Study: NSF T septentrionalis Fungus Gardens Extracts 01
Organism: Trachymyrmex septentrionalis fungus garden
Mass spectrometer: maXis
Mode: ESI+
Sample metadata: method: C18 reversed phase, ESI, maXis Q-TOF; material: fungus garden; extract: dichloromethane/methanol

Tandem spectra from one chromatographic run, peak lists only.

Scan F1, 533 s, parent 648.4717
strong (>30%): 369.3110 351.2997 352.2942
medium (5-30%): 397.3389 387.3163 633.5556 590.4003 388.3263 237.2190 333.2910 646.4342 533.2776 334.3020 534.2789 428.8213 232.2234 359.3072 463.7310

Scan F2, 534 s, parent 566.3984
strong (>30%): 239.1418 191.1422 399.2670 351.2708 192.1485 295.2098
medium (5-30%): 400.2660 240.1494 352.2632 267.1353 239.1046 264.1450 238.1042 401.2820 292.2093 176.1176 290.1313 293.2180

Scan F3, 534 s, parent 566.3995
strong (>30%): 191.1423 239.1435 399.2666 351.2668
medium (5-30%): 192.1449 400.2724 240.1434 352.2700 265.1578 251.1464 359.2000 192.1750 345.2086
weak (<5%): 272.1873 310.3125 296.2113 362.1852 282.2704

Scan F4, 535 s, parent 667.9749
strong (>30%): 369.3129 351.2968 352.2881 447.3065 389.2543
medium (5-30%): 370.3044 563.3705 387.3104 505.3350 529.4595 359.0461 383.3420 621.4131 362.3347 371.2562 506.3504 384.3287 278.1285

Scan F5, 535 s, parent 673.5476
strong (>30%): 670.4546 670.9584 673.5404 671.4534 671.9614
medium (5-30%): 533.2880 560.4767 362.3393 559.4729 655.5355 549.3509 578.5153 247.1429 427.2280 222.1540 577.5242 310.3109 364.0828

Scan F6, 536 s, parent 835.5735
strong (>30%): 835.5745
medium (5-30%): 599.4378 833.5040 717.9592 239.2332 318.1378 603.5251 288.8340 710.4533 227.1986 414.2147 312.2972 715.4214 549.1057 793.3625 559.8212 384.2823 359.1816

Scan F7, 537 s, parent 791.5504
strong (>30%): 791.5488
medium (5-30%): 311.2960 369.3131 695.1920 370.2786 312.2981 753.2788 372.1512
weak (<5%): 223.0535 789.4808 668.3582 357.0974 193.1499 205.1506 493.2961 313.2958 558.3433 356.3245

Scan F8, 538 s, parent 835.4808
strong (>30%): 835.4811
weak (<5%): 663.3410 816.5181 815.5125 776.5000 311.2905 603.5245 664.3289 298.9480 599.5131 346.2252 239.1540 588.3359 832.4666 358.1893 539.1847 550.1196 700.8918

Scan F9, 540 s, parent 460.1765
strong (>30%): 237.1275 404.1139
medium (5-30%): 460.1764 189.1264 238.1294 405.1110 406.1085 178.0766 239.1405
weak (<5%): 356.1151 300.0480 219.1203 229.1544 190.1340 280.1868 321.2065 209.1348 195.0746

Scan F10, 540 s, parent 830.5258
strong (>30%): 813.4985 641.3575 814.4984
medium (5-30%): 659.3652 642.3732 311.2891 339.1750 815.5190 513.1219 413.2237 828.4058 828.6395 633.3623 562.2862 295.1043 496.2830 828.5975 232.1606

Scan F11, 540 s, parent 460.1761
strong (>30%): 237.1284 404.1134
medium (5-30%): 189.1272 238.1269 405.1137 208.0890 222.1033 190.1354 215.1373 457.3616 191.0357 406.1896 458.3773 429.2735 255.0935 293.1930 202.0953 349.0596

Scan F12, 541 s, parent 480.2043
strong (>30%): 295.2111 225.1320 398.2125
medium (5-30%): 313.2192 296.2106 207.1164 399.2366 227.1242 253.1646 257.1528 278.8317 283.2669 243.1942 422.1452 318.0208 477.4142 225.0471 261.2093

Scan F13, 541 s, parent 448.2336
strong (>30%): 167.9948
medium (5-30%): 168.9914 252.2757 245.2226 369.1796 168.0723 263.2390 280.1832 201.1592 312.3310 261.1027 430.2004
weak (<5%): 411.2990

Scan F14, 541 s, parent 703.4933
strong (>30%): 703.4890 563.5049 699.9734
medium (5-30%): 700.5300 492.2749 669.5015 371.0882 329.2295 445.2895 521.8538 259.1045 240.1433 344.9844 211.1345 247.1392 421.2381 701.4919 564.4944

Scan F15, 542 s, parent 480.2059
strong (>30%): 295.2088
medium (5-30%): 313.2174 243.2099 197.1353 296.2088 261.2144 225.1318 211.1079 296.2331 314.2217 315.2242 267.2150 439.2909 191.1443 310.2800 221.1346 179.0872 217.1571

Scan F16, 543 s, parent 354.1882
strong (>30%): 354.1878 228.0491
medium (5-30%): 268.0788 282.0938
weak (<5%): 283.1049 256.1045 165.9769 241.0996 169.9863 352.3480 293.1247 342.2372 229.0397 256.2643 273.9609

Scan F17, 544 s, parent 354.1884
strong (>30%): 354.1877 228.0487
medium (5-30%): 268.0796 230.0436
weak (<5%): 282.1029 186.0730 229.0484 236.1090 247.8788 352.1598 200.0562 169.9944 235.0965 242.0975 277.0620 272.2042 186.1793

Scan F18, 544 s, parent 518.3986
strong (>30%): 295.2057 247.2070 191.1429
medium (5-30%): 296.2085 251.0434 248.2114 192.1458 239.1408 297.1804 277.2107
weak (<5%): 377.1769 175.1094 259.2098 297.2105 417.1931 180.0119 352.2755 470.3469

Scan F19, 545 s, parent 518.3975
strong (>30%): 295.2032 247.2071
medium (5-30%): 191.1417 239.1458 251.0453 296.2105 277.2168 311.2935 217.1628 248.2135 297.2096 175.1496 252.0518 298.1902
weak (<5%): 301.0611 515.3451 367.2635 377.0801

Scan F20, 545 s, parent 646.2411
strong (>30%): 438.1736 646.2423
medium (5-30%): 439.1783 440.1817 404.1868 644.4589 205.0841 568.4397
weak (<5%): 223.0929 325.1691 371.1820 284.0381 243.1159 201.0502 318.2545 477.2665 298.2663 591.3146

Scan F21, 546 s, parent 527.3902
strong (>30%): 527.3911
medium (5-30%): 525.3151
weak (<5%): 227.1572 312.3047 253.2506 278.9453 312.8999 277.2126 385.1840 327.2818 373.2982 411.1604 362.3443 303.8307 525.6013 447.2345 380.1983 363.1806

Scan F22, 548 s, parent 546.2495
strong (>30%): 231.1738
medium (5-30%): 546.2540 232.1791 490.1824 293.1733 533.3388 175.1129 396.1483 489.3379
weak (<5%): 491.1897 191.1494 216.0795 492.1829 181.0522 544.3679 229.1980 294.1780 323.1909

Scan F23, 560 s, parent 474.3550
strong (>30%): 474.3516 362.2291 361.1914 305.1311
medium (5-30%): 363.2453 248.0902 458.2677 414.2562 250.0656 351.0378 352.3622 239.1471 311.1798 472.3409 471.4729 333.2038 250.0983 254.9874

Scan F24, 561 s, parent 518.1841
strong (>30%): 518.1852 251.0455
medium (5-30%): 377.1910 249.0939 464.1213 351.3066 249.1518 226.0913 516.3704 282.1284 281.1247 504.3440 471.3321 243.0555 262.2245 407.0736 462.1182 503.3392

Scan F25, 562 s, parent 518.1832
strong (>30%): 251.0471 518.1802 377.1857
medium (5-30%): 406.0561 207.0452 249.0957 282.1227 182.0070 462.1266 252.0547 193.0964 516.4025 263.1061 190.0959 235.1225 297.0810 217.1673 387.3410

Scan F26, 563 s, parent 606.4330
strong (>30%): 322.1628 276.1599 606.4318
medium (5-30%): 258.1466 547.2930 230.1606 448.3018 264.1350 323.1748 248.1527 231.1588 367.1696 217.1402 236.1523 219.1352 436.2967 548.3026 217.0419

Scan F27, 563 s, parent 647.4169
strong (>30%): 369.3113 647.4221 351.3044
medium (5-30%): 397.3387 587.4003 610.1257 482.2981 281.1431 305.2849 352.2829 645.4390 244.2098 386.8906 298.1054 175.1342 476.2739 257.1983 644.4049

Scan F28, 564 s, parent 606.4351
strong (>30%): 295.2064 289.0788 336.1776 434.2952 217.1246 258.1490 276.1576 207.0021
medium (5-30%): 606.4310 494.3172 322.1616 235.1317 364.1802 603.4476 273.0116 393.2948 337.1759 434.3437

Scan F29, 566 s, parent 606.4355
strong (>30%): 295.2056
medium (5-30%): 276.1573 356.1153 322.1688 443.2971 258.1501 494.3007 434.2991 554.2184 606.4368 547.2904
weak (<5%): 435.2963 217.1608 336.1851 235.1339 217.1247 387.2321 382.1848

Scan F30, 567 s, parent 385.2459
strong (>30%): 273.1176 274.1263
medium (5-30%): 385.2467 383.2556 296.1299 352.1359
